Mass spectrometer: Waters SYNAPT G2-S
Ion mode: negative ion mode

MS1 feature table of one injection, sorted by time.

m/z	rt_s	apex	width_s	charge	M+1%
264.873	22	2.4e2	9	-	-
207.931	25	2.2e2	16	-	-
130.983	33	9.1e2	7	-	-
307.150	37	2.6e3	5	-	-
126.003	38	1.4e3	4	-	-
215.032	39	3.4e3	5	-	-
154.017	39	1.1e3	5	-	-
217.047	39	1.0e3	4	-	-
256.058	40	3.0e3	3	-	-
182.013	40	2.5e3	3	-	-
212.023	40	2.4e3	6	-	-
251.051	40	2.1e3	4	-	-
387.112	40	2.1e3	4	-	-
180.033	40	2.0e3	3	-	-
152.986	40	1.9e3	3	-	-
217.030	40	1.5e3	4	-	-
308.097	40	1.2e3	5	-	-
503.158	40	1.2e3	4	-	-
141.019	40	1.0e3	5	-	-
176.056	40	1.0e3	4	-	-
236.077	40	9.7e2	4	-	-
116.035	40	7.8e2	8	-	-
229.046	40	6.8e2	7	-	-
139.007	40	6.5e2	4	-	-
171.041	40	5.9e2	4	-	-
181.017	40	5.8e2	7	-	-
105.019	40	4.8e2	5	-	-
289.069	41	3.3e3	4	-	-
439.077	41	3.2e3	3	-	-
209.066	41	2.7e3	4	-	-
703.183	41	2.6e3	4	-	-
373.037	41	2.5e3	4	1	22
256.990	41	2.3e3	3	-	-
835.275	41	2.1e3	5	1	36
220.081	41	1.6e3	4	-	-
190.017	41	1.6e3	7	-	-
163.024	41	1.6e3	8	-	-
267.071	41	1.4e3	4	-	-
389.010	41	1.3e3	5	-	-
673.222	41	1.3e3	7	-	-
113.024	41	1.3e3	6	-	-
355.086	41	1.1e3	5	-	-
143.035	41	1.0e3	4	-	-
237.062	41	9.4e2	3	-	-
290.087	41	8.8e2	4	-	-
132.030	41	8.7e2	7	-	-
628.171	41	8.4e2	4	-	-
259.012	41	8.4e2	11	-	-
302.052	41	7.6e2	4	-	-
338.051	41	7.2e2	5	-	-
211.000	41	6.5e2	4	-	-
281.086	41	5.9e2	4	-	-
221.065	41	5.0e2	7	-	-
227.023	41	3.5e2	6	-	-
144.030	42	2.4e3	4	-	-
316.113	42	1.7e3	5	-	-
225.051	42	1.5e3	5	-	-
240.000	42	1.3e3	3	-	-
293.052	42	1.2e3	7	-	-
242.077	42	1.1e3	5	-	-
298.023	42	8.9e2	7	-	-
407.091	42	3.8e2	7	-	-
316.062	42	2.8e2	7	-	-
189.040	42	2.5e2	7	-	-
252.018	42	2.5e2	5	-	-
317.072	43	2.1e3	5	-	-
207.051	43	1.8e3	6	-	-
240.018	43	1.7e3	5	-	-
106.981	43	1.7e3	5	-	-
554.131	43	1.7e3	5	-	-
119.035	43	8.6e2	10	-	-
220.003	43	8.3e2	5	-	-
194.996	43	5.8e2	6	-	-
339.091	43	5.8e2	6	-	-
748.264	43	5.2e2	6	-	-
488.100	43	5.1e2	6	-	-
221.028	43	4.6e2	4	-	-
284.043	43	4.5e2	6	-	-
360.048	43	3.9e2	6	-	-
254.033	44	2.5e3	8	-	-
337.075	44	1.9e3	4	-	-
258.025	44	1.7e3	7	-	-
146.045	44	1.3e3	8	-	-
103.004	44	1.1e3	8	-	-
384.052	44	9.1e2	5	-	-
243.018	44	7.3e2	5	-	-
182.995	44	7.3e2	8	-	-
314.015	44	5.9e2	8	-	-
311.097	44	5.6e2	7	-	-
193.071	44	5.3e2	6	-	-
214.034	44	3.0e2	5	-	-
246.005	46	2.1e3	4	-	-
252.054	46	1.8e3	5	-	-
115.040	46	1.4e3	4	-	-
178.018	46	1.3e3	4	-	-
158.046	46	9.3e2	6	-	-
327.032	46	6.0e2	7	-	-
206.013	46	4.8e2	5	-	-
327.070	47	2.0e3	3	-	-
235.040	47	1.9e3	10	-	-
222.007	47	1.8e3	5	-	-
208.028	47	1.7e3	6	-	-
152.986	47	1.5e3	6	-	-
112.988	47	1.2e3	3	-	-
245.030	47	7.4e2	5	-	-
310.968	48	2.3e3	8	-	-
458.955	48	1.5e3	9	-	-
174.040	48	1.5e3	4	-	-
291.034	48	9.0e2	3	-	-
505.041	48	8.9e2	3	-	-
464.964	48	8.3e2	8	-	-
332.949	48	7.5e2	8	-	-
359.155	48	6.5e2	7	-	-
348.923	48	5.9e2	8	-	-
111.219	48	5.6e2	7	-	-
438.029	48	4.8e2	7	-	-
427.007	49	3.3e3	11	-	-
635.005	49	1.9e3	5	-	-
191.365	49	1.5e3	3	-	-
191.380	49	1.4e3	9	-	-
619.031	49	1.1e3	5	-	-
492.957	49	9.6e2	4	-	-
473.911	49	8.9e2	4	-	-
191.411	49	7.9e2	4	-	-
111.256	49	7.3e2	5	-	-
111.238	49	6.0e2	5	-	-
191.325	49	5.5e2	5	-	-
433.960	49	4.8e2	4	-	-
111.265	49	4.6e2	4	-	-
345.963	49	3.8e2	7	-	-
480.934	49	3.2e2	10	-	-
111.211	50	1.4e3	4	-	-
613.015	50	1.2e3	4	-	-
191.421	50	8.9e2	6	-	-
650.978	50	8.0e2	4	-	-
111.249	50	7.9e2	6	-	-
457.936	50	7.8e2	8	-	-
331.946	50	7.3e2	6	-	-
391.967	50	6.5e2	7	-	-
191.463	50	5.9e2	5	-	-
417.945	50	4.0e2	7	-	-
283.963	50	4.0e2	4	-	-
191.355	51	8.6e2	8	-	-
103.040	51	8.5e2	9	-	-
111.244	51	6.2e2	6	-	-
541.085	51	5.7e2	3	-	-
191.339	51	4.7e2	7	-	-
426.069	51	4.1e2	13	-	-
690.202	52	1.9e3	5	-	-
206.971	52	1.1e3	7	-	-
251.076	52	7.2e2	4	-	-
207.014	52	5.8e2	7	-	-
199.941	52	4.5e2	12	-	-
186.041	52	2.9e2	12	-	-
327.070	53	3.3e3	6	-	-
174.040	53	2.6e3	4	-	-
268.048	53	2.5e3	7	-	-
389.107	53	2.1e3	5	-	-
124.040	53	1.9e3	6	-	-
313.113	53	1.1e3	5	-	-
331.124	53	1.0e3	6	-	-
216.051	53	7.2e2	4	-	-
339.030	53	5.6e2	7	-	-
191.001	54	2.2e3	6	-	-
130.051	54	1.0e3	6	-	-
156.030	54	8.4e2	11	-	-
348.086	54	8.4e2	6	-	-
181.017	54	7.5e2	6	-	-
565.053	54	6.2e2	6	-	-
218.012	54	5.8e2	6	-	-
489.070	54	5.8e2	6	-	-
236.023	54	3.9e2	5	-	-
199.024	55	2.8e3	5	-	-
257.113	55	2.3e3	8	-	-
155.035	55	2.3e3	5	-	-
373.035	55	1.8e3	8	-	-
329.087	55	1.7e3	5	-	-
177.040	55	1.7e3	6	-	-
204.051	55	1.3e3	6	-	-
284.044	55	1.3e3	4	-	-
247.003	55	1.2e3	6	-	-
173.056	55	8.1e2	5	-	-
127.040	55	7.5e2	4	-	-
206.049	55	5.7e2	5	-	-
389.009	55	4.4e2	7	-	-
204.087	55	3.8e2	6	-	-
188.002	57	3.1e3	3	-	-
201.010	57	3.0e3	4	-	-
192.981	57	1.4e3	5	-	-
222.990	57	9.8e2	6	-	-
359.028	57	8.9e2	8	-	-
373.039	57	8.5e2	8	-	-
266.033	57	7.5e2	6	-	-
244.975	57	6.9e2	8	-	-
165.019	57	6.6e2	9	-	-
252.017	57	6.4e2	9	-	-
234.992	57	5.6e2	7	-	-
323.040	57	3.4e2	8	-	-
347.023	58	2.3e3	3	-	-
417.946	58	6.6e2	3	-	-
